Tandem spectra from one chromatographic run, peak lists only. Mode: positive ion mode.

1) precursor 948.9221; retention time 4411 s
High, over 40%: [675.7329; 931.9360]
Mid, 10 to 40%: [648.7091; 649.6271; 674.7552; 930.8737]
Low, up to 10%: [563.5837; 564.6547; 565.7097; 593.6516; 620.6313; 621.7762; 647.7773; 673.8346]

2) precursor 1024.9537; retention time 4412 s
High, over 40%: [1006.0905; 1007.0953; 1007.9883]
Mid, 10 to 40%: [676.7723; 967.2120]
Low, up to 10%: [640.1279; 677.7728; 739.8143; 742.6777; 752.0266; 968.0027; 969.0718; 980.2732; 989.8652]

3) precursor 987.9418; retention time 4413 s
High, over 40%: [603.5922; 604.6029; 687.7927; 688.7290; 971.0599]
Mid, 10 to 40%: [576.7401; 602.6992; 606.6947; 660.7974; 690.7162; 713.9640; 949.3245; 969.1577; 969.9697]

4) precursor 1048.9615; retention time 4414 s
High, over 40%: [1031.2135; 1032.0919]
Mid, 10 to 40%: [520.6002; 574.7933; 653.9314; 674.7007; 766.7964; 919.2467; 936.8759; 988.8489; 992.9099; 1004.8799; 1013.1604; 1019.1300]

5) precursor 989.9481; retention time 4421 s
High, over 40%: [604.6779; 605.6965; 690.7986; 716.8335; 972.9360]
Mid, 10 to 40%: [562.6208; 688.7922; 689.9675; 707.7161; 718.7511; 762.6083; 961.5356; 964.0739; 971.2960]

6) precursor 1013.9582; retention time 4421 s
High, over 40%: [883.6091; 995.2290; 996.0851; 996.9985]
Mid, 10 to 40%: [712.9252; 757.7936; 819.5726; 950.9849; 954.9149; 974.8987; 978.7740; 982.1523; 985.9851; 998.0215]

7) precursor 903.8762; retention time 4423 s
High, over 40%: [647.6714]
Mid, 10 to 40%: [577.8159; 591.6136; 621.7010]
Low, up to 10%: [535.7141; 537.7255; 563.6997; 565.4625; 589.7026; 634.7013; 675.8088; 818.6969; 859.3037; 874.3712]

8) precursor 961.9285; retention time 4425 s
High, over 40%: [661.5726; 689.7407; 691.9203; 931.4108; 933.2325; 935.1292; 945.3269]
Mid, 10 to 40%: [459.7426; 499.4541; 663.8163; 748.6239; 884.2163; 936.0641; 944.4156]

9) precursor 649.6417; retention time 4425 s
High, over 40%: [374.3859; 375.4495; 392.4646; 393.4322]
Mid, 10 to 40%: [155.1430; 169.1599; 183.1903; 239.2185; 281.2711; 310.3653; 323.3616; 347.3934; 365.3813; 373.4078]

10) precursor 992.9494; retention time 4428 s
High, over 40%: [578.6149; 579.5448; 606.6305; 607.5983; 690.7123; 691.7148; 692.7430; 693.7454; 718.7650; 719.7593]
Mid, 10 to 40%: [577.6071; 605.7072; 665.7959; 975.9247]

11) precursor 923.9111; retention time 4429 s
High, over 40%: [650.6764; 906.1230; 906.9100]
Mid, 10 to 40%: [577.6752; 578.6123; 622.7568; 623.5477; 648.7838; 649.6259; 664.8517; 678.0875; 678.8604; 723.4800; 905.2639]

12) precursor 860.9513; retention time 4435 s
High, over 40%: [184.0728]
Mid, 10 to 40%: [185.0766; 186.0768]
Low, up to 10%: [106.8830; 124.9993; 151.0914; 255.0700]

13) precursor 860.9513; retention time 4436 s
High, over 40%: [327.3070; 479.3780; 747.7511; 804.3000; 823.9418; 824.9441; 826.3197; 834.4429; 836.8801; 839.2782]
Mid, 10 to 40%: [562.3743; 662.8331; 800.7557; 843.8583]

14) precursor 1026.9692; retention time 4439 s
High, over 40%: [1008.2267; 1010.0079]
Mid, 10 to 40%: [390.0073; 631.5758; 676.8784; 677.8102; 981.4447; 990.6608; 991.8025; 994.4965; 1009.2094]
Low, up to 10%: [641.6719; 699.7408; 745.8689]

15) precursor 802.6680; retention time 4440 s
High, over 40%: [184.0274; 674.4657; 744.8400; 766.5524; 771.0603; 777.9264; 785.1866]
Mid, 10 to 40%: [474.7077; 518.4879; 704.5487; 742.6560; 765.1559; 769.9822; 782.5221]

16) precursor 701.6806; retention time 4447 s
High, over 40%: [373.3861; 391.3717; 419.4274]
Mid, 10 to 40%: [289.3379; 307.3419; 363.4202; 401.4113; 683.7159]
Low, up to 10%: [163.1473; 179.1752; 207.2518; 265.2860; 349.4228; 351.3447]

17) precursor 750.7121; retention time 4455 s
High, over 40%: [184.0729]
Mid, 10 to 40%: [185.0766]
Low, up to 10%: [93.0694; 95.0856; 109.1008; 119.0858; 128.1080; 133.1007; 154.0314; 186.0772; 361.2756; 387.2900; 400.9948; 643.3585]

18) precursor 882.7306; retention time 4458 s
High, over 40%: [599.6061; 831.4286; 864.8398]
Mid, 10 to 40%: [499.2545; 626.9071; 719.1272; 729.3749; 767.8802; 780.9358; 826.8047; 839.8162; 847.9681; 853.0222; 863.9326]

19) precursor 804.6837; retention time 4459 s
High, over 40%: [184.0337; 770.7972; 786.9291]
Mid, 10 to 40%: [233.0548; 300.3393; 542.4200; 589.7642; 676.3716; 732.4564; 759.0394; 772.9811; 781.0925; 785.2373; 797.3822]

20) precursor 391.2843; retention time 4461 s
High, over 40%: [148.9546; 279.0940]
Mid, 10 to 40%: [113.0881; 166.9683; 261.0157]
Low, up to 10%: [373.3280]

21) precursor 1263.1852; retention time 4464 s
High, over 40%: [1203.3815; 1217.4922; 1245.3177; 1246.4974]
Mid, 10 to 40%: [491.7429; 576.6818; 681.9130; 709.7947; 817.8049; 854.1074; 1058.6372; 1176.5743; 1216.4752; 1227.3715]

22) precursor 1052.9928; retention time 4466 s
High, over 40%: [1035.1110]
Mid, 10 to 40%: [651.8633; 673.3750; 683.7749; 982.9106; 993.1853; 1010.0844; 1011.1986; 1012.2009; 1017.0577; 1018.4954; 1025.3070; 1031.5713; 1032.2721]

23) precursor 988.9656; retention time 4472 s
High, over 40%: [689.7260]
Mid, 10 to 40%: [577.6794; 603.6251; 605.6995; 661.7793; 687.6847; 688.7881; 715.7262; 971.9534]
Low, up to 10%: [426.0539; 579.6877; 633.7462; 690.6341; 717.8593]

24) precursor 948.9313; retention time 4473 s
High, over 40%: [603.5527; 930.6683; 931.8104]
Mid, 10 to 40%: [311.3652; 447.8955; 574.5975; 604.3461; 641.9047; 649.6371; 667.5723; 888.6875; 907.1725; 911.2926; 913.5177]

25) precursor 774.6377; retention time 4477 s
High, over 40%: [184.0922; 750.9851; 757.5183]
Mid, 10 to 40%: [312.0637; 442.7678; 564.1895; 715.5232; 730.3597; 731.7131; 740.1322; 747.9822; 752.1014; 752.8752; 756.7220]

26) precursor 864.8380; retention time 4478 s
High, over 40%: [805.6884; 847.6821]
Mid, 10 to 40%: [410.3724; 565.7058; 579.7365; 591.6403; 679.4271; 804.7631; 806.6895; 822.8873; 846.3531; 855.4271]
Low, up to 10%: [826.8020; 831.1176]

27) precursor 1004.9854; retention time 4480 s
High, over 40%: [988.0288]
Mid, 10 to 40%: [620.7576; 648.7797; 649.7389; 676.8298; 704.8046; 705.8064; 730.9181; 731.8650; 970.0793; 987.3512]
Low, up to 10%: [592.7017; 621.6774; 677.7518]

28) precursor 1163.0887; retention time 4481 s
High, over 40%: [663.4909; 735.5991; 919.8967; 1050.9587; 1093.1597; 1105.1543; 1106.3307; 1110.9822; 1119.3463; 1131.3248; 1134.5797; 1145.3822]
Mid, 10 to 40%: [982.4032; 1107.5507]

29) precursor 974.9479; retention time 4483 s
High, over 40%: [956.7847; 957.8213; 958.6102]
Mid, 10 to 40%: [453.3263; 693.8057; 795.9553; 859.8171; 862.9048; 889.2236; 897.0035; 914.9604; 929.8103; 938.4154; 942.8533]

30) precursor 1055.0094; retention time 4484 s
High, over 40%: [1037.1935]
Mid, 10 to 40%: [904.2246; 916.1504; 942.9103; 976.5974; 995.0427; 1008.2548; 1011.1307; 1013.0553; 1017.1522; 1020.1652; 1022.5844; 1030.2114; 1038.2025]

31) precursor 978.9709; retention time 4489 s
High, over 40%: [574.5466; 705.7765; 918.6735; 960.9901; 961.8794]
Mid, 10 to 40%: [576.5396; 631.6418; 677.8085; 679.7092; 691.6141; 704.9481; 866.9241; 934.9319; 960.0640]

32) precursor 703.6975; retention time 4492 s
High, over 40%: [289.3556; 307.2978]
Mid, 10 to 40%: [169.1935; 239.2776; 275.2536; 463.3199; 577.5966; 605.9409; 675.8408; 683.8989; 685.8269]
Low, up to 10%: [163.0874; 179.1361; 291.2778]

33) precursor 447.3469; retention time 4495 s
High, over 40%: [141.0418; 289.1127]
Mid, 10 to 40%: [85.1012; 307.1013]
Low, up to 10%: [148.9288; 429.3682]

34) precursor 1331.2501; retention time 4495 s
High, over 40%: [1315.3418]
Mid, 10 to 40%: [961.1416; 1122.1069; 1271.5863; 1300.1602]
Low, up to 10%: [339.4173; 353.3672; 868.7048; 954.9408; 1023.1772; 1065.0548; 1231.2363; 1270.4386; 1313.7385]

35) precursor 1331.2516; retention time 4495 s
High, over 40%: [1314.2374]
Mid, 10 to 40%: [305.1690; 505.7922; 613.7223; 801.6549; 916.7212; 1249.5754; 1283.4923; 1284.3058; 1287.7573; 1299.4697; 1301.4971; 1303.5099; 1313.3492]

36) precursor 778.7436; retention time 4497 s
High, over 40%: [184.0728]
Mid, 10 to 40%: [185.0766; 186.0774]
Low, up to 10%: [205.7690; 257.1626; 262.0417; 298.3504; 341.9665; 352.8884; 399.2204; 471.0511; 485.5636; 573.3053; 735.3361]

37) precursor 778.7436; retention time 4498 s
High, over 40%: [184.0626; 433.2406; 620.5209; 712.5284; 718.8441; 722.9178; 739.6013; 749.1013; 752.3038; 754.1349; 760.4910]
Mid, 10 to 40%: [694.5177; 719.7234; 748.1978]

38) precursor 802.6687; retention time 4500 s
High, over 40%: [183.9866]
Low, up to 10%: [661.6558; 742.4895; 784.6615; 785.6456]

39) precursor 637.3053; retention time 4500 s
High, over 40%: [525.1791; 581.2415]
Mid, 10 to 40%: [337.0232; 393.0853]
Low, up to 10%: [147.1163; 239.0459; 469.1165; 637.3030]

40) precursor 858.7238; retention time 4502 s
High, over 40%: [184.0135]
Mid, 10 to 40%: [185.0926; 186.0524; 840.9948]
Low, up to 10%: [602.7655; 620.6953; 798.6334; 811.8722; 824.0804; 841.7523]

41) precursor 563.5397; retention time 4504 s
High, over 40%: [545.4877]
Mid, 10 to 40%: [281.2914; 307.2851; 503.3936; 505.4043; 527.6598; 546.4678; 554.0091]
Low, up to 10%: [165.1153; 225.2525; 239.2034; 517.4967; 528.6769; 531.5701]

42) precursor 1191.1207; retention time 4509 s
High, over 40%: [890.0354; 1148.9512; 1172.3347; 1173.1761; 1174.4482]
Mid, 10 to 40%: [566.2683; 674.6743; 1017.1433; 1049.3220; 1079.2600; 1091.0936; 1139.1392; 1143.9749; 1175.2242]

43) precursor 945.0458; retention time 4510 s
High, over 40%: [926.7609; 928.0103]
Mid, 10 to 40%: [591.7019; 645.8281; 659.8115; 885.4104; 895.3054]
Low, up to 10%: [479.0652; 642.5504; 730.0372; 782.8430; 883.6643; 911.1323; 919.1903]

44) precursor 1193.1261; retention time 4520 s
High, over 40%: [1175.2712]
Mid, 10 to 40%: [522.2781; 891.5597; 892.3892; 946.7141; 995.4844; 1025.1708; 1133.3230; 1137.1732; 1145.3925; 1149.5299; 1151.3124; 1160.5586; 1165.5106]

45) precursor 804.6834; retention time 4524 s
High, over 40%: [183.9601]
Low, up to 10%: [184.9989; 591.5104; 780.9259; 786.6659; 787.5076]

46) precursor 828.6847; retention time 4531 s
High, over 40%: [183.9970]
Low, up to 10%: [687.7604; 810.7982; 811.7568]

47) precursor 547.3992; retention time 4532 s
High, over 40%: [305.1220; 435.2970; 530.4780]
Mid, 10 to 40%: [323.0589; 529.4254]
Low, up to 10%: [379.2882; 417.3132; 486.8635; 489.2501; 503.2331; 511.3055; 538.6069]

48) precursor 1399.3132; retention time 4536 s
High, over 40%: [1383.2194]
Mid, 10 to 40%: [555.5741; 640.6877; 886.9910]
Low, up to 10%: [566.8437; 599.5237; 615.6368; 618.6572; 752.9331; 1245.6112; 1340.6516; 1342.4554; 1372.3920; 1381.5172]

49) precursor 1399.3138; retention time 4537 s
High, over 40%: [916.0293; 1007.8049; 1338.9178; 1340.1477; 1381.2654; 1382.6846]
Mid, 10 to 40%: [584.1945; 599.6355; 876.2024; 1068.0415; 1232.5294; 1321.4147; 1329.8113; 1345.8973]

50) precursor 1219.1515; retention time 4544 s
High, over 40%: [917.8154; 1175.0472; 1201.3427]
Mid, 10 to 40%: [517.3352; 784.9901; 986.2614; 1091.2006; 1163.1973; 1164.4662; 1173.4091; 1176.2855; 1179.1752; 1191.3683; 1200.6245]

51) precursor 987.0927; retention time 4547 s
High, over 40%: [603.5104; 687.6870; 969.8292]
Mid, 10 to 40%: [575.5830; 713.5931; 715.7880; 968.5529; 970.6730]
Low, up to 10%: [577.6013; 631.5809; 659.7568; 689.6898; 874.9684; 952.0674]

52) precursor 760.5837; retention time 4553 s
High, over 40%: [183.9935]
Low, up to 10%: [281.1129; 496.3958; 504.2256; 505.2408; 547.3591; 619.7047; 700.5110; 741.7394; 742.7006; 743.6399]

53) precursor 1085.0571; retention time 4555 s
High, over 40%: [1085.0510]
Mid, 10 to 40%: [1067.3557]
Low, up to 10%: [339.2659; 500.7337; 774.5432; 831.8029; 970.5569; 1007.8710; 1026.3984; 1037.1003; 1040.1599; 1049.1835; 1056.5471; 1065.0234]

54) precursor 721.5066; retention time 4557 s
High, over 40%: [184.0457; 702.8927]
Mid, 10 to 40%: [465.2641; 473.2918; 482.3888; 580.5314; 594.3999; 661.5051; 693.9380; 698.0531; 698.7985; 703.5267]
Low, up to 10%: [492.4709; 588.6134]

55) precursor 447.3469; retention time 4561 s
High, over 40%: [141.0623; 289.0813]
Mid, 10 to 40%: [99.0993; 307.1370]
Low, up to 10%: [149.0658; 429.3297; 430.3903]

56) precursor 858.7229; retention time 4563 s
High, over 40%: [184.0210]
Mid, 10 to 40%: [185.1214]
Low, up to 10%: [186.0053; 798.8424; 840.0190; 840.8225; 841.7040]

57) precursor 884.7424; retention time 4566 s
High, over 40%: [184.0027]
Mid, 10 to 40%: [824.7681; 866.8851; 867.5098]
Low, up to 10%: [185.0590; 186.1244; 600.5446; 601.5104; 602.5588; 628.7009; 701.8413; 825.8433; 847.9548; 849.0989]

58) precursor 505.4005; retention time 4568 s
High, over 40%: [487.4088; 488.4246]
Mid, 10 to 40%: [445.1628; 446.0370; 447.3084; 496.2092; 496.9421]
Low, up to 10%: [193.0759; 403.3651; 429.3169; 431.4708; 459.3674; 462.9420; 475.2611]

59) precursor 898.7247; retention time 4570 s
High, over 40%: [881.6027]
Mid, 10 to 40%: [183.9529; 599.5198]
Low, up to 10%: [575.5612; 577.6832; 600.4806; 601.6477; 625.5004; 786.8674; 838.8698; 862.8817; 863.9025; 864.8804; 879.9277]

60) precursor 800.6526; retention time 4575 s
High, over 40%: [183.9858]
Mid, 10 to 40%: [782.4989]
Low, up to 10%: [532.4310; 624.4794; 659.8967; 674.9602; 688.0081; 693.3221; 741.4685; 757.6975; 765.5876; 769.8075; 771.8877; 783.4310]

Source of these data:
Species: Homo sapiens
Mass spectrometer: LTQ Orbitrap Velos
Preparation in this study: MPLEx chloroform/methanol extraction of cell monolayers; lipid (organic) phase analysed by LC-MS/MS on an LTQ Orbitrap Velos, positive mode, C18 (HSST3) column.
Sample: extract: MPLEx chloroform/methanol, organic phase (lipids); method: lipidomics LC-MS/MS, positive mode, C18 column, LTQ Orbitrap Velos; treatment: pandemic H1N1 influenza virus (Cal04); time: 12 h; strain: Calu-3; material: cultured lung cells, lipid extract
Dataset: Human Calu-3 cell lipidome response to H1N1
